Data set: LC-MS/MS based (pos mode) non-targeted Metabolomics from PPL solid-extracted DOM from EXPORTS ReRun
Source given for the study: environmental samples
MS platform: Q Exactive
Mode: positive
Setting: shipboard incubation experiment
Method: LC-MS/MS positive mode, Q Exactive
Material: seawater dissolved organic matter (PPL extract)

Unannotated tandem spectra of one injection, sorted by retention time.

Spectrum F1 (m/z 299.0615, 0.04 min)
75.0434 = 13.2
91.0574 = 15.3
164.9801 = 14.4
220.2376 = 64.1
268.9972 = 15.4
285.0278 = 100.0
299.0619 = 96.0

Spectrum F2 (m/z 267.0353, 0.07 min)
73.0474 = 100.0
91.0577 = 88.4
211.0284 = 8.7
222.8835 = 19.0
227.0228 = 12.8
229.0008 = 34.2
252.9829 = 25.0
265.0201 = 24.0
267.0323 = 17.7

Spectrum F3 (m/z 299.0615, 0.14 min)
91.0574 = 19.4
221.7488 = 39.6
221.7718 = 19.2
268.9994 = 25.9
285.0280 = 90.6
299.0612 = 100.0

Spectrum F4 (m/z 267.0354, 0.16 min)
62.9499 = 10.1
73.0474 = 92.6
91.0577 = 100.0
124.0778 = 9.9
218.7884 = 52.1
227.0212 = 14.3
229.0005 = 39.5
251.0068 = 13.8
252.9830 = 31.1
253.9553 = 12.0
265.0194 = 23.3
267.0326 = 26.1

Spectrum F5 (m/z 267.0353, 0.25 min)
50.9006 = 9.2
58.9112 = 9.3
68.9215 = 10.6
73.0474 = 90.0
91.0580 = 100.0
113.8754 = 10.6
206.0473 = 10.1
218.7964 = 58.9
227.0224 = 17.6
229.0012 = 43.5
252.9846 = 29.8
265.0204 = 23.5
267.0327 = 17.5

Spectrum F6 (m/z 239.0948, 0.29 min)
51.9405 = 3.1
55.9350 = 8.7
56.9429 = 49.8
57.9355 = 20.3
67.9354 = 3.9
72.9377 = 26.1
74.9533 = 7.0
90.9481 = 16.2
113.9636 = 3.4
118.9430 = 6.0
136.9534 = 5.5
179.8801 = 3.1
180.8878 = 3.2
181.8802 = 6.5
182.8407 = 4.5
197.8911 = 10.4
199.8911 = 31.6
200.8512 = 100.0
203.8814 = 4.1
215.9016 = 9.1
216.8481 = 8.2
217.8530 = 4.7
217.9016 = 26.2
218.8618 = 63.7
226.8956 = 3.8
228.8461 = 9.2
234.8596 = 35.9
235.8644 = 4.9

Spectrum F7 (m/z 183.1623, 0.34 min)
51.9406 = 4.4
56.9429 = 10.7
57.0706 = 8.3
72.9377 = 18.5
74.0970 = 100.0
83.9301 = 4.8
84.9382 = 7.9
85.9459 = 3.7
90.9482 = 10.4
96.9380 = 15.9
97.9692 = 10.0
102.9485 = 25.3
113.9639 = 83.8
114.9484 = 22.6
118.9429 = 4.4
119.9505 = 4.2
120.9585 = 4.8
130.9432 = 5.3
131.9507 = 3.1
131.9743 = 42.8
132.9588 = 35.2
137.9635 = 6.8
141.9588 = 10.5
155.9747 = 88.0
156.9739 = 2.9
159.9462 = 8.9
159.9690 = 22.1
177.9564 = 47.2

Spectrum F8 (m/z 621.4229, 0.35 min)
74.0970 = 100.0
82.9576 = 2.7
147.1857 = 12.6
177.9843 = 2.6
183.1623 = 55.0
185.1589 = 13.9
216.7701 = 2.7
367.9451 = 3.2
550.8871 = 3.6

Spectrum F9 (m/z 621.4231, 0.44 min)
74.0971 = 100.0
147.1860 = 6.0
149.1481 = 3.6
183.1626 = 51.4
185.1596 = 11.4
210.8081 = 3.9
228.0838 = 4.1
261.2006 = 3.3
290.2470 = 3.1
303.3138 = 6.3
303.3457 = 4.6
587.5670 = 4.1

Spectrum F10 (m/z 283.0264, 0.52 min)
146.0295 = 1.3
158.0666 = 1.2
159.0676 = 1.5
162.9932 = 1.2
172.9782 = 1.8
186.0607 = 4.6
187.0632 = 4.9
190.9885 = 13.5
191.9895 = 3.1
192.9857 = 1.4
200.9735 = 7.6
205.0740 = 1.1
218.9837 = 100.0
219.9847 = 16.3
220.9819 = 2.1
232.0153 = 16.3
236.9853 = 1.5
241.9992 = 2.6
259.8614 = 1.3
259.9653 = 5.3
260.0106 = 13.1
262.9592 = 2.0
268.9786 = 2.6
277.8700 = 1.9
277.9755 = 1.2

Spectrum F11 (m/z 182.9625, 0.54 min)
68.9828 = 1.7
86.0092 = 1.1
86.9933 = 2.6
98.9781 = 6.9
104.0194 = 1.5
105.0036 = 2.6
113.9640 = 3.5
116.9885 = 17.9
126.9727 = 3.1
131.9744 = 1.7
134.9989 = 54.9
144.9832 = 12.4
153.0094 = 35.5
154.9673 = 1.5
159.9694 = 1.0
160.0458 = 1.0
160.0641 = 1.9
160.0821 = 3.1
162.9937 = 100.0
172.9781 = 9.9
178.0747 = 1.6
178.0925 = 1.4
181.0042 = 1.3

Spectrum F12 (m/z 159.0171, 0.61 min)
58.9540 = 12.1
76.9642 = 2.1
99.9803 = 17.4
117.9907 = 70.8
136.0011 = 100.0
141.0067 = 1.8
154.0114 = 16.4
159.0165 = 4.2

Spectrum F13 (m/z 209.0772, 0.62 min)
64.9738 = 2.4
68.9827 = 5.8
79.0974 = 2.3
80.9484 = 75.9
82.9455 = 66.5
84.9599 = 2.3
86.9934 = 3.5
90.9766 = 6.7
105.0037 = 2.8
116.1440 = 2.6
140.0561 = 4.5
158.0663 = 47.3
164.0598 = 2.9
167.9684 = 2.6
168.0513 = 4.7
176.0769 = 30.0
180.9601 = 21.2
186.0612 = 100.0
190.9444 = 5.3
204.0721 = 24.6
209.0773 = 4.3

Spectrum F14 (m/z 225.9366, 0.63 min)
68.9830 = 9.1
80.9480 = 4.2
82.0144 = 3.1
86.9931 = 9.3
88.9907 = 4.9
100.0247 = 5.0
102.0224 = 3.1
105.0038 = 5.7
110.0091 = 10.8
112.0064 = 4.6
122.0580 = 4.6
128.0194 = 66.6
130.0168 = 36.3
146.0296 = 17.6
148.0279 = 9.7
161.9400 = 7.3
164.9906 = 3.0
179.9504 = 8.4
184.9104 = 4.2
184.9562 = 3.2
192.9868 = 5.6
202.9206 = 100.0
202.9686 = 3.2
219.2275 = 5.4
219.2534 = 8.6
220.9311 = 86.4
220.9810 = 21.6
225.9367 = 22.7

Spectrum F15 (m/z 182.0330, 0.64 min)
58.9540 = 10.1
76.9646 = 2.0
82.9454 = 1.5
99.9803 = 21.0
100.0245 = 2.0
102.0220 = 2.5
117.9907 = 84.8
118.0353 = 1.1
120.0324 = 1.8
136.0011 = 100.0
141.0064 = 6.3
159.0170 = 8.5
163.9376 = 3.1

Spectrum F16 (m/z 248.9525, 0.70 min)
68.9827 = 5.5
70.9803 = 2.9
80.9484 = 31.7
82.9454 = 6.7
86.9931 = 5.5
96.9222 = 54.4
100.0244 = 4.9
102.0218 = 2.8
105.0034 = 3.4
107.0010 = 3.0
110.0091 = 9.2
112.0061 = 6.5
128.0194 = 59.2
129.0199 = 3.6
130.0167 = 29.3
146.0299 = 16.3
148.0268 = 8.3
180.8938 = 3.1
182.9577 = 2.2
184.9105 = 5.4
201.9234 = 2.9
202.9205 = 100.0
211.9529 = 12.4
219.9342 = 3.4
220.9311 = 75.8
225.9363 = 47.6
238.9424 = 7.8
243.9476 = 22.2

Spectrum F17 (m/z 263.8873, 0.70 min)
64.0164 = 100.0
80.9481 = 12.4
82.9452 = 9.5
84.9601 = 5.6
95.0460 = 3.3
167.1733 = 3.9
240.9502 = 3.7

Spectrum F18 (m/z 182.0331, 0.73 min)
58.9540 = 12.6
80.9239 = 2.0
82.0143 = 4.6
84.0119 = 10.8
99.9803 = 23.5
100.0246 = 16.3
102.0222 = 30.1
116.9663 = 2.3
117.9907 = 92.5
118.0352 = 7.8
120.0327 = 15.4
130.9815 = 3.6
136.0011 = 100.0
141.0070 = 2.6
144.9969 = 3.3
145.9276 = 2.5
159.0145 = 20.5
163.9380 = 5.4
164.0707 = 2.9

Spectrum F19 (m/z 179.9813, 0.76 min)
82.0143 = 29.3
100.0247 = 100.0
118.0351 = 50.5
123.0407 = 1.4
156.9655 = 2.3
174.9758 = 4.6
179.9811 = 30.1

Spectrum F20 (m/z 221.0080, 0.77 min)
64.0165 = 3.2
73.0475 = 5.8
80.9484 = 6.8
82.0143 = 15.9
82.9454 = 1.6
91.0581 = 6.6
100.0247 = 41.1
105.0274 = 1.4
118.0350 = 21.1
124.8969 = 1.8
126.8960 = 2.7
136.0456 = 4.4
179.9811 = 42.5
197.9609 = 2.1
197.9705 = 3.0
197.9918 = 100.0
198.0140 = 1.8
202.9965 = 2.1
216.0022 = 6.7
216.9827 = 1.2
221.0061 = 2.1

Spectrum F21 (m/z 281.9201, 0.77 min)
64.0165 = 100.0
80.9483 = 8.0
201.9293 = 6.2
219.9134 = 9.7
219.9395 = 5.9

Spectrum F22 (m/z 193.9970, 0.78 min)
52.9287 = 1.8
58.9987 = 2.3
72.9374 = 5.4
73.0140 = 2.2
74.0967 = 5.2
82.0143 = 30.4
91.0242 = 5.9
96.9952 = 7.7
100.0247 = 100.0
109.0349 = 3.1
113.9640 = 11.1
118.0351 = 48.5
123.0399 = 2.1
124.1335 = 1.8
131.9745 = 8.9
149.0599 = 2.7
163.9863 = 2.6
170.9806 = 5.8
176.1091 = 3.9
179.9516 = 1.7
179.9810 = 41.9
181.9964 = 2.3
188.9912 = 12.4
193.9969 = 2.0

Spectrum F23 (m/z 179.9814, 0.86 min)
58.9988 = 1.6
82.0143 = 31.6
100.0247 = 100.0
118.0351 = 51.8
123.0406 = 1.6
134.0965 = 2.3
156.9647 = 3.2
162.0910 = 4.8
174.9758 = 5.1
179.9811 = 32.1

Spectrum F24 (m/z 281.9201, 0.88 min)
64.0164 = 100.0
74.0971 = 10.7
88.0765 = 11.2
100.0759 = 12.0
138.1272 = 12.7
194.1176 = 12.8
214.1074 = 9.8
220.0679 = 34.4
237.0898 = 11.4
264.0927 = 8.1
264.1597 = 19.6
276.8999 = 18.8

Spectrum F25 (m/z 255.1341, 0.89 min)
80.9485 = 3.9
86.9933 = 1.8
135.0807 = 1.9
138.1026 = 2.0
166.0980 = 2.1
180.9598 = 6.0
190.9443 = 5.2
192.9872 = 2.3
195.1134 = 2.0
196.0961 = 1.7
208.9323 = 3.4
208.9549 = 90.4
209.0938 = 1.8
209.1304 = 3.4
211.9013 = 3.1
213.8972 = 2.3
219.1145 = 2.6
224.1109 = 3.7
225.0695 = 3.1
226.9654 = 3.8
231.8649 = 2.3
231.9707 = 5.9
237.0876 = 3.8
237.1246 = 5.6
237.1640 = 3.3
249.8768 = 3.6
249.9123 = 2.2
255.1362 = 100.0

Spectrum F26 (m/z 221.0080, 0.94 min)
57.0343 = 2.8
69.0704 = 3.0
73.0474 = 10.5
75.9554 = 2.5
82.0144 = 17.2
85.0286 = 3.5
91.0580 = 15.7
94.9480 = 2.3
100.0247 = 43.5
118.0352 = 23.4
119.0857 = 4.2
123.0437 = 3.5
136.0450 = 5.1
161.0960 = 2.5
162.1999 = 2.3
175.0871 = 4.1
175.1117 = 2.6
179.0812 = 2.8
179.9811 = 52.9
193.0734 = 4.6
193.0976 = 3.6
197.9707 = 4.3
197.9917 = 100.0
203.0807 = 6.0
203.1174 = 9.7
216.0011 = 6.0
221.0087 = 5.2

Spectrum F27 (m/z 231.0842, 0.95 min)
84.0451 = 11.2
86.9930 = 5.5
100.1126 = 14.7
105.0037 = 10.2
131.0857 = 9.1
159.0514 = 10.1
192.9447 = 9.7
207.9725 = 6.2
207.9831 = 5.1
210.9568 = 8.7
231.0834 = 100.0

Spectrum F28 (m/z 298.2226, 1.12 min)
57.0706 = 5.1
70.0655 = 2.8
74.0971 = 100.0
88.0397 = 5.5
96.0814 = 2.9
112.8865 = 2.3
124.0758 = 3.4
136.0761 = 2.8
140.0715 = 3.1
142.0865 = 2.9
192.1008 = 3.8
210.1218 = 2.5
234.1138 = 2.9
238.1077 = 9.4
238.1438 = 3.3
280.1252 = 4.6
280.1553 = 7.5

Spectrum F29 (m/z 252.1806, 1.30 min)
57.0705 = 8.5
74.0970 = 77.3
83.0495 = 2.9
89.9152 = 2.6
124.0758 = 2.9
125.0961 = 2.7
136.0760 = 3.1
148.0762 = 3.1
148.1130 = 3.1
150.0913 = 2.6
162.0913 = 3.8
164.0702 = 3.7
164.1435 = 3.6
166.0853 = 2.8
178.0872 = 5.8
188.0710 = 4.2
188.1062 = 2.9
192.1019 = 11.5
206.0820 = 7.0
206.1173 = 6.7
207.1134 = 4.7
220.0970 = 4.6
220.1173 = 3.6
221.8665 = 7.4
234.0916 = 3.3
234.1124 = 100.0
234.1412 = 4.6
234.1513 = 5.5

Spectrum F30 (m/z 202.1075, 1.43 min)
55.0548 = 10.9
60.0449 = 14.5
71.0496 = 11.0
75.0444 = 24.8
82.0657 = 12.3
83.0497 = 32.2
84.0448 = 63.8
86.0601 = 12.9
87.0443 = 9.5
95.0857 = 10.4
97.0649 = 10.0
98.0603 = 100.0
99.0447 = 43.5
100.0756 = 16.0
101.0597 = 18.9
110.0602 = 35.3
111.0444 = 28.1
124.0758 = 25.3
125.0594 = 23.4
126.0552 = 28.8
128.0707 = 31.1
140.0704 = 87.3
142.0863 = 52.4
152.0700 = 10.2
156.1378 = 23.2
170.0808 = 13.4
184.0963 = 14.1
202.1060 = 62.0

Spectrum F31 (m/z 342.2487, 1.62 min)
57.0706 = 8.3
70.0658 = 3.0
74.0970 = 100.0
95.0488 = 3.1
98.0604 = 3.5
110.0602 = 4.1
124.0764 = 3.9
145.0643 = 3.4
149.0591 = 3.0
162.0913 = 3.6
192.1018 = 2.8
194.1030 = 9.9
206.0808 = 4.1
208.0967 = 3.0
210.0744 = 2.9
218.0817 = 3.4
221.0111 = 9.3
232.0977 = 4.9
236.1139 = 3.5
250.1073 = 5.4
260.0925 = 4.0
278.1018 = 6.4
282.0987 = 5.0
296.0770 = 3.8
296.1145 = 3.4
306.0981 = 6.5
324.1072 = 11.1
324.1432 = 5.1

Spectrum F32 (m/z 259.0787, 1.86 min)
58.0659 = 2.8
71.0496 = 2.3
83.0495 = 1.9
86.0604 = 2.5
100.0760 = 2.1
111.0444 = 1.9
116.1071 = 1.9
123.0916 = 4.9
128.0709 = 2.8
128.1072 = 2.4
143.0848 = 2.2
152.0689 = 1.8
157.1025 = 4.4
169.1001 = 2.2
171.0797 = 2.8
185.0599 = 2.0
185.0949 = 5.4
195.0796 = 1.9
201.0729 = 3.4
212.0948 = 3.8
213.0909 = 4.0
213.1262 = 2.3
217.1180 = 4.4
218.0661 = 5.0
218.0936 = 6.1
241.0869 = 1.9
241.1315 = 2.8
259.0777 = 100.0

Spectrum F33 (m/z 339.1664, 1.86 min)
74.0972 = 3.6
86.0968 = 2.7
124.0755 = 2.5
135.0551 = 3.1
137.0709 = 8.2
153.0659 = 9.8
154.0975 = 8.9
159.0799 = 2.4
164.0830 = 4.2
170.0923 = 2.7
180.0767 = 2.3
182.0922 = 3.0
197.0559 = 5.6
209.0558 = 20.1
226.0823 = 87.1
236.0677 = 3.4
249.1714 = 7.6
250.1551 = 4.5
267.1816 = 16.5
275.0984 = 3.1
277.1661 = 18.3
293.1116 = 4.0
293.1586 = 5.9
295.1756 = 4.0
307.1275 = 3.0
321.1057 = 6.9
321.1518 = 15.1
339.1638 = 100.0

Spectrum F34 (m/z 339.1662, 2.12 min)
74.0969 = 4.8
135.0551 = 3.1
137.0708 = 8.7
153.0659 = 12.0
154.0975 = 12.4
159.0802 = 3.1
164.0811 = 4.4
170.0921 = 2.8
182.0921 = 3.6
197.0555 = 3.6
209.0558 = 15.5
226.0822 = 72.6
232.0956 = 2.9
236.0663 = 5.6
249.1718 = 6.1
250.1551 = 5.4
267.1814 = 15.9
275.0951 = 3.7
276.1222 = 3.3
277.1657 = 17.8
279.0967 = 2.8
293.1159 = 6.2
293.1588 = 6.3
295.1774 = 5.5
307.1281 = 4.4
321.1056 = 8.4
321.1521 = 14.7
339.1630 = 100.0

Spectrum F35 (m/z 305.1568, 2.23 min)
83.0493 = 2.3
105.0699 = 2.3
131.0861 = 2.7
143.0852 = 3.2
145.1007 = 3.7
150.0547 = 3.3
157.1013 = 3.6
159.0804 = 3.2
159.1173 = 2.7
171.0799 = 2.6
173.0956 = 3.5
185.0971 = 2.5
187.1109 = 2.5
189.0907 = 3.5
199.0744 = 3.1
202.0873 = 2.7
203.1067 = 2.4
213.0899 = 3.4
217.0860 = 2.7
220.1956 = 3.4
231.1011 = 2.8
241.0869 = 4.1
244.0965 = 2.5
259.1009 = 5.8
273.1244 = 3.7
287.1020 = 3.2
287.1379 = 4.1
305.1554 = 100.0

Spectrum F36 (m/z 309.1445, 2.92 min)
105.0700 = 18.8
119.0853 = 23.4
124.0754 = 21.5
135.0801 = 19.0
145.1012 = 30.9
147.0800 = 24.0
159.0803 = 28.6
161.0959 = 22.2
171.0799 = 19.6
173.0962 = 27.5
175.0754 = 36.0
175.1116 = 25.1
177.0902 = 19.1
185.0954 = 21.4
189.0903 = 36.6
203.0695 = 33.9
203.1049 = 28.3
217.0827 = 29.2
245.0821 = 19.5
245.1196 = 22.5
246.1111 = 20.7
263.1390 = 39.9
264.1219 = 22.9
277.1183 = 24.2
291.0916 = 23.8
291.1316 = 47.5
292.1170 = 18.8
309.1431 = 100.0

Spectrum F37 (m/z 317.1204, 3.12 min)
69.0702 = 4.5
74.0970 = 11.2
86.0966 = 6.5
143.0846 = 6.1
145.1006 = 4.5
155.0846 = 3.9
157.1010 = 7.4
168.1377 = 4.4
169.1001 = 4.2
173.0957 = 5.4
183.0800 = 4.8
183.1158 = 5.4
187.0751 = 3.9
196.1333 = 11.4
197.0959 = 4.7
199.1106 = 4.3
201.0907 = 5.5
211.1106 = 5.8
214.1442 = 8.2
215.1058 = 4.9
229.0844 = 4.6
243.1009 = 5.0
257.0800 = 3.7
271.0956 = 3.9
271.1318 = 5.5
299.1322 = 3.9
299.2303 = 4.4
317.1177 = 100.0

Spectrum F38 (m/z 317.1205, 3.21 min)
74.0971 = 17.6
105.0699 = 9.4
143.0854 = 10.7
159.0802 = 10.9
171.1166 = 9.9
173.0959 = 10.6
175.0755 = 9.5
183.0798 = 10.3
183.1166 = 13.4
185.0960 = 12.7
187.0755 = 10.3
197.0958 = 15.3
199.1110 = 13.3
201.0905 = 11.1
211.0746 = 11.0
211.1115 = 10.4
215.1060 = 11.3
219.1129 = 20.3
225.1267 = 9.4
229.0861 = 13.5
229.1212 = 10.4
243.1020 = 14.0
253.1228 = 10.0
259.1134 = 13.0
271.0966 = 15.1
271.1324 = 16.6
299.1323 = 10.9
317.1160 = 100.0

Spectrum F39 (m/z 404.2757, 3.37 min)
57.0707 = 9.0
74.0971 = 100.0
83.0862 = 5.2
100.0397 = 13.0
100.1125 = 3.0
115.0393 = 4.8
121.0654 = 2.1
135.0428 = 1.9
137.0603 = 1.9
161.0961 = 2.0
182.1177 = 25.3
191.1075 = 1.9
199.1445 = 6.6
200.1280 = 3.9
218.8779 = 9.2
221.0805 = 2.7
231.1023 = 2.2
231.1703 = 2.5
235.0974 = 1.8
281.1485 = 13.6
299.1601 = 11.2
313.1752 = 12.5
316.1242 = 1.8
323.1110 = 2.2
331.1860 = 2.5
351.1052 = 2.2
369.1201 = 2.4
396.1494 = 1.9

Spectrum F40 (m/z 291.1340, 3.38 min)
124.0758 = 99.2
131.0858 = 6.5
136.0761 = 8.0
143.0854 = 10.2
145.1015 = 12.3
157.1015 = 10.9
159.0806 = 8.9
159.1173 = 9.3
161.0961 = 7.4
168.0655 = 12.2
171.0806 = 6.5
173.0956 = 9.8
175.0759 = 8.7
175.1120 = 9.7
185.0966 = 13.8
189.0902 = 10.5
199.0756 = 7.3
199.1115 = 12.4
203.1071 = 8.5
217.0868 = 9.2
217.1235 = 6.6
228.1021 = 6.4
231.1025 = 9.4
245.1290 = 100.0
246.1129 = 10.2
247.1437 = 11.6
273.1193 = 10.1
291.1324 = 65.0

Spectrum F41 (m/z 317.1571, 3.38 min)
74.0971 = 16.5
131.0856 = 7.8
143.0854 = 9.2
155.0856 = 7.3
157.1012 = 10.0
167.0855 = 6.8
169.1011 = 11.7
171.1168 = 10.3
173.0963 = 9.7
183.0806 = 8.8
183.1165 = 9.5
185.0961 = 8.9
187.1122 = 7.7
197.0962 = 9.0
199.1115 = 9.1
201.0908 = 8.8
211.1115 = 8.6
215.1070 = 10.2
225.0909 = 8.9
229.1223 = 8.3
243.1020 = 11.5
253.1219 = 9.2
257.1196 = 7.6
259.1159 = 17.6
271.1027 = 11.9
271.1336 = 11.7
299.1330 = 6.8
317.1553 = 100.0

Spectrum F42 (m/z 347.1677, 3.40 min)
74.0970 = 16.2
143.0857 = 6.3
157.1012 = 9.0
159.0805 = 6.3
169.1011 = 6.7
183.1169 = 6.8
185.0961 = 10.0
189.0908 = 6.1
195.1168 = 6.1
197.0963 = 7.1
199.1116 = 8.5
211.1124 = 6.7
213.0906 = 11.0
215.1058 = 6.1
227.1064 = 16.2
229.1222 = 7.3
241.0872 = 7.0
241.1219 = 7.9
255.1013 = 9.1
259.1353 = 6.2
273.1119 = 6.3
283.0564 = 9.3
283.0959 = 8.6
283.1331 = 10.0
301.1082 = 9.9
301.1456 = 6.5
329.1407 = 7.6
347.1651 = 100.0

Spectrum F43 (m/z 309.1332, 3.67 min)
105.0700 = 49.4
109.0655 = 50.6
121.0646 = 42.9
131.0854 = 59.7
133.1013 = 53.4
145.1008 = 55.1
147.0803 = 48.2
157.1011 = 60.7
159.0803 = 59.4
159.1169 = 42.2
161.0960 = 63.6
173.0958 = 62.3
175.0753 = 91.5
175.1121 = 70.3
177.0913 = 50.9
189.0903 = 80.3
199.1114 = 49.4
203.0700 = 59.2
203.1057 = 94.7
204.0886 = 81.8
217.0860 = 57.0
217.1226 = 57.5
227.1060 = 42.4
231.1019 = 48.8
236.1154 = 100.0
245.1170 = 70.2
263.1321 = 52.5
291.1274 = 54.1

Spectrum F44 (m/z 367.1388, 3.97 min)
83.0496 = 45.8
135.0801 = 48.6
145.1010 = 47.7
157.1013 = 45.0
159.0804 = 49.2
159.1168 = 43.2
161.0961 = 42.4
173.0959 = 83.5
187.0754 = 41.8
187.1120 = 55.8
189.0913 = 46.3
199.1117 = 43.2
201.0912 = 65.7
203.1069 = 49.3
215.1065 = 76.2
217.7944 = 75.5
219.1014 = 41.1
229.0860 = 43.5
229.1222 = 61.7
243.1006 = 60.6
257.1170 = 76.5
261.1117 = 51.5
275.1279 = 56.5
285.1120 = 51.7
289.1085 = 49.6
303.1228 = 100.0
321.1324 = 47.3
349.1280 = 54.7

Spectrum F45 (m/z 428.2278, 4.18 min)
57.0706 = 11.3
69.0341 = 2.2
74.0970 = 100.0
75.1004 = 2.0
83.0496 = 3.0
93.0704 = 2.2
95.0492 = 2.1
121.0653 = 2.1
173.0960 = 2.2
199.1107 = 2.4
201.0901 = 2.0
213.0913 = 2.1
215.1070 = 2.4
219.1010 = 2.3
231.0992 = 2.1
259.0960 = 2.1
277.1040 = 2.3
291.1235 = 1.9
301.1067 = 2.1
301.1417 = 1.9
303.3284 = 3.4
304.1202 = 1.9
315.1203 = 2.4
319.1161 = 2.4
329.1372 = 2.5
333.1329 = 2.0
375.1450 = 2.0
393.1568 = 1.9

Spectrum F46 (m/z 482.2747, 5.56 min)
57.0706 = 10.6
74.0970 = 100.0
89.0601 = 1.9
93.0703 = 1.4
98.9930 = 1.3
109.1014 = 1.4
119.0862 = 1.6
135.0430 = 1.2
161.1317 = 2.1
177.9313 = 1.3
187.0746 = 1.3
217.9049 = 10.3
241.1195 = 1.8
303.3445 = 1.7
306.2068 = 2.2
360.8030 = 1.2

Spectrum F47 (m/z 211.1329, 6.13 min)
69.0700 = 4.6
71.0497 = 17.3
81.0700 = 5.8
95.0859 = 8.7
107.0853 = 4.9
109.0643 = 4.3
109.1010 = 3.6
111.0444 = 21.8
113.0593 = 4.5
123.0806 = 100.0
123.1163 = 3.7
125.0961 = 18.2
127.0746 = 4.9
137.0591 = 5.3
137.0953 = 3.7
141.0901 = 4.6
151.0745 = 4.4
151.1117 = 19.2
153.0910 = 82.0
155.0848 = 4.1
165.1275 = 12.3
169.1003 = 4.4
169.1210 = 3.4
183.1161 = 5.2
193.1215 = 9.2
196.0870 = 4.5
196.1230 = 4.3
211.1317 = 83.3

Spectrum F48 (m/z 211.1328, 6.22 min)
69.0705 = 11.2
71.0497 = 15.6
81.0705 = 7.8
95.0860 = 10.7
105.0703 = 6.9
107.0861 = 13.9
109.0651 = 8.6
109.1015 = 7.6
111.0447 = 14.5
113.0601 = 7.3
119.0857 = 10.8
123.0807 = 100.0
123.1166 = 14.3
125.0964 = 15.1
133.1012 = 9.6
137.0956 = 6.9
147.1172 = 17.9
151.0754 = 10.4
151.1118 = 81.0
153.0912 = 75.7
155.0855 = 9.4
165.1273 = 17.6
169.1014 = 9.5
175.1121 = 7.4
183.0803 = 6.7
183.1175 = 8.9
193.1221 = 19.4
211.1304 = 73.7

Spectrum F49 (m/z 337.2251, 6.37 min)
57.0705 = 10.6
74.0970 = 100.0
95.0857 = 4.4
107.0854 = 4.0
109.0648 = 3.4
111.0442 = 3.2
119.0853 = 3.2
133.1014 = 3.4
145.1010 = 4.5
157.1009 = 3.4
159.1168 = 4.9
161.0955 = 3.1
171.1163 = 5.6
173.1320 = 3.2
203.1063 = 3.1
204.1149 = 10.7
218.2793 = 6.3
227.1427 = 6.0
231.1374 = 4.7
232.1097 = 21.3
245.1528 = 6.0
255.1371 = 3.6
259.1308 = 3.5
264.1344 = 4.5
273.1485 = 6.8
291.1599 = 3.6
301.1413 = 3.9
319.1515 = 4.1

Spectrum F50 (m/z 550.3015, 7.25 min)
55.0852 = 1.8
57.0706 = 11.0
74.0970 = 100.0
135.0352 = 2.2
147.0836 = 1.8
212.9899 = 2.4
237.7422 = 2.3
303.3226 = 4.2
434.4226 = 1.8
455.1434 = 2.0

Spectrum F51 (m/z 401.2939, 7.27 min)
57.0706 = 4.2
71.0771 = 3.2
74.0970 = 100.0
75.1003 = 4.2
81.0704 = 3.8
83.0494 = 4.2
93.0703 = 4.8
95.0859 = 4.1
123.1151 = 3.6
133.1012 = 3.8
149.0969 = 3.5
173.0967 = 4.9
183.1166 = 3.9
183.1620 = 10.9
187.1123 = 4.9
209.1320 = 4.8
211.1117 = 4.1
215.1045 = 4.0
225.1257 = 5.5
295.1302 = 4.5
309.1857 = 3.2
337.1794 = 5.0
